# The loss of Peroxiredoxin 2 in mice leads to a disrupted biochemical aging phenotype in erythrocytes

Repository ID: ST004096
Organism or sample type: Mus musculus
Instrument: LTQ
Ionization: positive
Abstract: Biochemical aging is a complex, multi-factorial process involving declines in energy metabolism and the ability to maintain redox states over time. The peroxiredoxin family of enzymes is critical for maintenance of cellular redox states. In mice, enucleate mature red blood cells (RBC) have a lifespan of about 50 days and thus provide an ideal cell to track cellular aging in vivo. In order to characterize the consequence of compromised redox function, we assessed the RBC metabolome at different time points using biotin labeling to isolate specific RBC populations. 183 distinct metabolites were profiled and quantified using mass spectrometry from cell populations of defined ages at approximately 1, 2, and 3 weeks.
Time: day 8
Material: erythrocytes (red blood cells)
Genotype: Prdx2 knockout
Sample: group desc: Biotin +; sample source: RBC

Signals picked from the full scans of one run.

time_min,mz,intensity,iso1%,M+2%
5.37,491.6,3.0e4,-,-
5.37,737.3,2.7e4,-,-
5.37,501.2,2.6e4,-,-
5.37,222.2,1.3e4,-,-
5.38,303.3,7.6e4,-,-
5.38,750.4,7.1e4,-,-
5.38,271.2,6.5e4,-,-
5.38,343.3,6.2e4,-,-
5.38,785.4,6.2e4,-,-
5.38,287.2,5.0e4,-,-
5.38,392.2,4.5e4,-,-
5.38,480.2,3.9e4,-,-
5.38,776.7,2.9e4,-,-
5.38,592.5,2.6e4,-,-
5.38,695.5,2.2e4,-,-
5.38,668.1,1.6e4,-,-
5.39,768.4,8.3e4,60,-
5.39,438.1,7.6e4,-,-
5.39,299.3,6.3e4,-,-
5.39,489.3,5.1e4,-,-
5.39,315.2,3.9e4,-,-
5.39,210.2,3.7e4,-,-
5.39,696.5,2.6e4,-,-
5.39,763.5,2.4e4,-,-
5.39,534.4,2.3e4,-,-
5.39,254.2,2.2e4,-,-
5.39,457.4,3.5e4,-,-
5.39,483.4,2.8e4,-,-
5.39,576.2,2.8e4,-,-
5.39,849.4,2.8e4,-,-
5.39,788.8,2.8e4,-,-
5.39,722.9,2.7e4,-,-
5.39,282.3,2.5e4,-,-
5.39,178.2,2.4e4,-,-
5.39,691.2,2.1e4,-,-
5.39,131.2,2.1e4,-,-
5.39,615.3,1.8e4,-,-
5.39,252.2,1.4e4,-,-
5.40,436.1,6.3e4,-,-
5.40,469.3,5.8e4,-,-
5.40,166.1,5.1e4,-,-
5.40,493.5,3.5e4,-,-
5.40,494.4,3.2e4,-,-
5.40,236.3,3.0e4,-,-
5.40,524.2,1.7e4,-,-
5.40,617.6,1.7e4,-,-
5.40,606.7,1.5e4,-,-
5.41,264.2,4.5e4,-,-
5.41,778.7,3.2e4,-,-
5.41,621.6,2.9e4,-,-
5.41,496.1,2.5e4,-,-
5.41,860.5,1.7e4,-,-
5.41,488.2,5.2e4,-,-
5.41,843.6,4.4e4,-,-
5.41,539.3,3.1e4,-,-
5.41,872.5,3.0e4,-,-
5.41,764.5,2.9e4,-,-
5.41,268.2,2.8e4,-,-
5.41,846.0,2.6e4,-,-
5.41,153.2,1.6e4,-,-
5.42,537.3,4.0e4,-,-
5.42,491.9,3.5e4,-,-
5.42,762.4,3.2e4,-,-
5.42,452.2,3.1e4,-,-
5.42,490.3,2.8e4,-,-
5.42,776.4,2.7e4,-,-
5.42,699.3,1.9e4,-,-
5.42,787.6,1.8e4,-,-
5.43,568.3,5.9e4,-,-
5.43,316.2,5.8e4,-,-
5.43,569.4,5.1e4,-,-
5.43,790.5,4.7e4,-,-
5.43,388.2,3.8e4,-,-
5.43,570.3,3.4e4,-,-
5.43,593.4,1.3e4,-,-
5.43,720.5,7.6e4,-,-
5.43,449.5,6.3e4,-,-
5.43,263.2,5.7e4,-,-
5.43,285.2,4.8e4,-,-
5.43,840.9,4.8e4,-,-
5.43,341.4,2.8e4,-,-
5.43,160.3,2.6e4,-,-
5.43,496.4,2.5e4,-,-
5.43,233.2,2.5e4,-,-
5.43,902.3,2.3e4,-,-
5.43,374.2,2.2e4,-,-
5.43,482.0,1.8e4,-,-
5.43,193.2,1.6e4,-,-
5.44,444.2,8.0e4,-,-
5.44,413.0,7.8e4,-,-
5.44,460.3,7.6e4,-,-
5.44,566.3,7.5e4,-,-
5.44,438.3,7.1e4,-,-
5.44,512.2,5.1e4,-,-
5.44,483.1,2.8e4,-,-
5.44,346.4,2.1e4,-,-
5.44,628.5,2.0e4,-,-
5.45,306.5,6.1e4,-,-
5.45,390.6,5.5e4,-,-
5.45,461.4,5.0e4,-,-
5.45,457.2,4.9e4,-,-
5.45,492.3,2.6e4,-,-
5.45,540.3,2.6e4,-,-
5.45,785.7,2.5e4,-,-
5.45,700.6,2.3e4,-,-
5.45,609.7,2.3e4,-,-
5.45,542.4,8.4e4,40,-
5.45,479.2,6.1e4,-,-
5.45,771.5,5.9e4,-,-
5.45,317.4,5.7e4,-,-
5.45,904.3,4.1e4,-,-
5.45,283.2,3.7e4,-,-
5.45,554.6,3.7e4,-,-
5.45,672.4,3.5e4,-,-
5.45,838.6,3.4e4,-,-
5.45,491.3,3.3e4,-,-
5.45,638.5,3.1e4,-,-
5.45,762.7,2.9e4,-,-
5.45,898.6,2.9e4,-,-
5.45,495.3,2.7e4,-,-
5.45,218.2,2.1e4,-,-
5.45,689.4,1.3e4,-,-
5.46,741.4,6.6e4,-,-
5.46,766.5,6.6e4,-,-
5.46,409.2,5.9e4,-,-
5.46,511.4,5.6e4,-,-
5.46,549.4,5.6e4,-,-
5.46,486.3,5.4e4,-,-
5.46,721.6,5.2e4,-,-
5.46,467.4,5.0e4,-,-
5.46,727.5,5.0e4,-,-
5.46,683.5,4.8e4,-,-
5.46,337.4,4.5e4,-,-
5.46,180.2,4.0e4,-,-
5.46,485.5,3.6e4,-,-
5.46,406.3,3.6e4,-,-
5.46,533.3,3.3e4,-,-
5.46,155.1,2.5e4,-,-
5.46,515.4,2.5e4,-,-
5.46,867.5,2.3e4,-,-
5.46,190.2,2.2e4,-,-
5.46,906.0,2.2e4,-,-
5.46,659.4,2.0e4,-,-
5.46,824.4,8.3e4,-,-
5.46,424.2,7.3e4,-,-
5.46,639.6,6.9e4,53,-
5.46,379.2,6.6e4,-,-
5.46,772.5,5.3e4,67,-
5.46,842.0,4.8e4,-,-
5.46,553.5,4.6e4,-,-
5.46,839.6,4.2e4,77,-
5.46,749.1,4.0e4,-,-
5.46,596.4,3.8e4,-,-
5.46,809.5,3.3e4,-,-
5.46,859.8,3.1e4,86,-
5.46,611.3,2.8e4,-,-
5.46,624.3,2.3e4,-,-
5.46,555.4,2.3e4,-,-
5.46,613.6,2.0e4,-,-
5.47,551.5,8.4e4,-,-
5.47,552.4,5.1e4,-,-
5.48,717.2,6.1e4,-,-
5.48,326.2,5.0e4,-,-
5.48,852.4,4.8e4,80,-
5.48,278.3,3.8e4,-,-
5.48,714.2,3.7e4,-,-
5.48,517.4,3.6e4,-,-
5.48,628.1,2.9e4,-,-
5.48,868.8,2.3e4,-,-
5.48,850.6,7.6e4,61,-
5.48,512.3,5.5e4,-,-
5.48,747.0,4.4e4,-,-
5.48,646.5,4.1e4,-,-
5.48,866.8,3.9e4,-,-
5.48,364.2,3.6e4,-,-
5.48,739.1,3.5e4,72,-
5.48,712.5,2.7e4,-,-
5.48,680.5,2.3e4,-,-
5.48,669.5,1.9e4,-,-
5.48,877.7,1.8e4,-,-
5.49,505.3,6.4e4,-,-
5.49,821.3,3.2e4,-,-
5.49,713.5,3.0e4,-,-
5.49,131.2,2.0e4,-,-
5.49,688.5,1.9e4,-,-
5.49,572.4,1.6e4,-,-
5.49,891.1,1.4e4,-,-
5.49,656.2,1.4e4,-,-
5.50,177.0,4.2e4,-,-
5.50,607.5,3.4e4,-,-
5.50,487.3,3.1e4,-,-
5.50,647.9,2.8e4,-,-
5.50,574.3,2.8e4,-,-
5.50,179.2,2.1e4,-,-
5.50,541.9,1.6e4,-,-
5.50,302.1,8.4e4,-,-
5.50,303.2,7.6e4,-,-
5.50,167.0,7.1e4,-,-
5.50,500.2,6.8e4,-,-
5.50,407.4,6.4e4,-,-
5.50,321.3,4.9e4,-,-
5.50,561.4,3.2e4,-,-
5.50,622.4,3.1e4,-,-
5.50,514.2,2.5e4,-,-
5.50,579.9,2.3e4,-,-
5.50,288.1,2.2e4,-,-
5.50,235.2,2.2e4,-,-
5.50,710.5,1.8e4,-,-
5.51,842.6,5.8e4,-,-
5.51,646.8,2.1e4,-,-
5.51,236.3,1.8e4,-,-
5.51,487.7,1.7e4,-,-
5.51,247.1,1.4e4,-,-
5.52,477.4,7.7e4,-,-
5.52,344.3,6.7e4,-,-
5.52,403.9,4.4e4,-,-
5.52,745.6,4.0e4,-,-
5.52,608.3,2.8e4,-,-
5.52,194.4,2.8e4,-,-
5.52,864.3,2.5e4,-,-
5.52,292.2,2.5e4,-,-
5.52,614.2,2.4e4,-,-
5.52,176.1,1.8e4,-,-
5.52,840.6,6.0e4,-,-
5.52,803.8,5.3e4,-,-
5.52,775.7,4.8e4,56,-
5.52,776.6,3.8e4,-,-
5.52,104.2,3.3e4,-,-
5.52,903.8,3.1e4,-,-
5.52,533.4,2.9e4,-,-
5.52,604.3,2.8e4,-,-
5.52,809.9,2.7e4,-,-
5.52,852.6,2.6e4,-,-
5.52,563.6,1.7e4,-,-
5.53,306.4,4.9e4,-,-
5.53,374.3,2.6e4,-,-
5.53,724.3,2.6e4,-,-
5.53,694.2,2.4e4,-,-
5.53,253.3,2.3e4,-,-
5.53,613.3,1.5e4,-,-
5.54,827.5,7.4e4,-,-
5.54,358.5,5.2e4,-,-
5.54,760.5,4.6e4,-,-
5.54,765.0,3.3e4,-,-
5.54,605.5,3.0e4,-,-
5.54,801.5,3.0e4,-,-
5.54,764.1,2.8e4,-,-
5.54,755.4,2.7e4,-,-
5.54,516.2,2.7e4,-,-
5.54,865.4,2.7e4,-,-
5.54,499.3,2.3e4,-,-
5.54,673.6,2.0e4,-,-
5.54,867.7,1.9e4,-,-
5.54,260.1,1.7e4,-,-
5.54,717.9,1.5e4,-,-
5.54,854.5,8.4e4,-,-
5.54,435.4,8.3e4,-,-
5.54,378.4,8.1e4,-,-
5.54,784.5,8.0e4,-,-
5.54,337.3,7.6e4,-,-
5.54,650.4,7.3e4,60,-
5.54,744.5,7.1e4,-,-
5.54,778.5,6.9e4,51,-
5.54,333.2,6.3e4,-,-
5.54,648.4,6.2e4,-,-
5.54,858.6,5.8e4,50,-
5.54,849.4,5.7e4,-,-
5.54,823.6,5.7e4,-,-
5.54,594.5,5.7e4,-,-
5.54,556.3,5.0e4,-,-
5.54,636.6,5.0e4,48,-
5.54,649.5,4.7e4,-,-
5.54,878.4,4.5e4,45,-
5.54,387.5,4.2e4,-,-
5.54,874.6,3.9e4,-,-
5.54,404.3,3.8e4,-,-
5.54,600.4,3.6e4,41,-
5.54,349.3,3.5e4,-,-
5.54,777.5,3.1e4,-,-
5.54,634.4,3.1e4,-,-
5.54,593.5,3.1e4,-,-
5.54,641.4,2.8e4,-,-
5.54,861.9,2.7e4,-,-
5.54,901.7,2.7e4,-,-
5.54,242.7,2.5e4,-,-
5.54,638.5,2.2e4,-,-
5.54,671.1,2.1e4,-,-
5.54,880.5,1.9e4,-,-
5.54,249.2,1.6e4,-,-
5.54,602.4,1.4e4,-,-
5.55,746.6,8.6e4,65,-
5.55,335.2,8.1e4,-,-
5.55,796.5,7.5e4,-,-
5.55,243.3,7.5e4,-,-
5.55,804.7,7.2e4,-,-
5.55,337.1,6.9e4,-,-
5.55,798.6,6.6e4,-,-
5.55,774.6,6.3e4,-,-
5.55,822.6,5.6e4,-,-
5.55,485.1,5.4e4,-,-
5.55,848.7,4.6e4,-,-
5.55,844.6,4.6e4,-,-
5.55,586.3,4.5e4,-,-
5.55,780.5,4.3e4,-,-
5.55,446.3,4.2e4,-,-
5.55,513.4,3.9e4,52,-
5.55,802.5,3.7e4,-,-
5.55,334.3,3.7e4,-,-
5.55,462.3,3.6e4,-,-
5.55,890.3,3.2e4,68,-
5.55,846.6,3.2e4,-,-
5.55,159.2,3.2e4,-,-
5.55,639.0,2.8e4,-,-
5.55,872.3,2.8e4,73,-
5.55,763.3,2.7e4,-,-
5.55,267.3,2.7e4,-,-
5.55,282.3,2.2e4,-,-
5.55,348.2,1.9e4,-,-
5.55,669.0,1.6e4,-,-
5.56,473.4,8.4e4,25,-
5.56,336.2,7.1e4,-,-
5.56,820.6,4.8e4,-,-
5.56,725.3,3.2e4,-,-
5.56,904.5,3.1e4,39,-
5.56,564.3,2.8e4,-,-
5.56,788.6,2.6e4,-,-
5.56,641.9,2.2e4,-,-
5.56,658.3,2.0e4,-,-
5.56,750.7,1.9e4,-,-
5.56,566.4,1.9e4,-,-
5.56,884.5,1.7e4,-,-
5.56,534.4,1.6e4,-,-
5.56,580.4,1.4e4,-,-
5.56,424.1,8.1e4,-,-
5.56,665.5,7.8e4,53,-
5.56,336.5,7.7e4,-,-
5.56,385.4,6.5e4,-,-
5.56,339.3,5.3e4,-,-
5.56,578.4,4.7e4,-,-
5.56,390.3,4.6e4,-,-
5.56,305.3,3.4e4,-,-
5.56,157.1,2.7e4,-,-
5.56,233.1,2.0e4,-,-
5.56,684.4,1.9e4,-,-
5.57,328.2,6.6e4,-,-
5.57,870.5,3.5e4,65,-
5.57,801.7,3.1e4,-,-
5.57,160.3,3.0e4,-,-
5.57,841.7,2.3e4,-,-
5.57,862.4,1.8e4,-,-
5.57,350.2,1.5e4,-,-
5.58,351.3,3.5e4,-,-
5.58,288.2,1.8e4,-,-
5.58,558.4,1.7e4,-,-
5.58,916.3,1.3e4,-,-
5.58,647.6,1.3e4,-,-
5.58,270.4,8.6e4,-,-
5.58,687.0,1.5e4,-,-
5.59,694.5,6.0e4,36,-
5.59,164.2,4.0e4,-,-
5.59,232.2,2.4e4,-,-
5.59,502.5,2.1e4,-,-
5.59,192.2,1.8e4,-,-
5.59,485.7,1.5e4,-,-
5.59,248.2,1.1e4,-,-
5.60,793.2,5.4e4,-,-
5.60,697.0,2.5e4,-,-
5.60,707.6,1.6e4,-,-
5.60,700.1,1.4e4,-,-
5.60,262.2,1.3e4,-,-
5.60,786.5,1.2e4,-,-
5.60,556.3,2.5e4,-,-
5.60,773.6,1.6e4,-,-
5.60,856.2,1.5e4,-,-
5.61,784.2,1.5e4,-,-
5.62,723.4,4.1e4,-,-
5.62,706.6,2.9e4,-,-
5.62,658.6,1.2e4,-,-
5.63,404.3,2.6e4,-,-
5.63,741.6,1.6e4,-,-
5.63,570.4,1.9e4,-,-
5.63,696.1,1.3e4,-,-
5.63,575.6,1.2e4,-,-
5.64,898.5,8.5e4,53,-
5.64,724.2,4.7e4,-,-
5.64,893.5,2.7e4,-,-
5.64,729.8,2.3e4,-,-
5.64,543.2,2.0e4,-,-
5.64,532.3,1.6e4,-,-
5.64,512.2,1.2e4,-,-
5.65,438.5,3.4e4,-,-
5.65,693.6,2.0e4,-,-
5.65,542.3,1.4e4,-,-
5.65,541.4,1.2e4,-,-
5.65,615.3,1.0e4,-,-
5.65,443.5,2.0e4,-,-
5.65,243.2,1.6e4,-,-
5.65,692.5,1.5e4,-,-
5.65,222.2,1.4e4,-,-
5.65,540.3,9.8e3,-,-
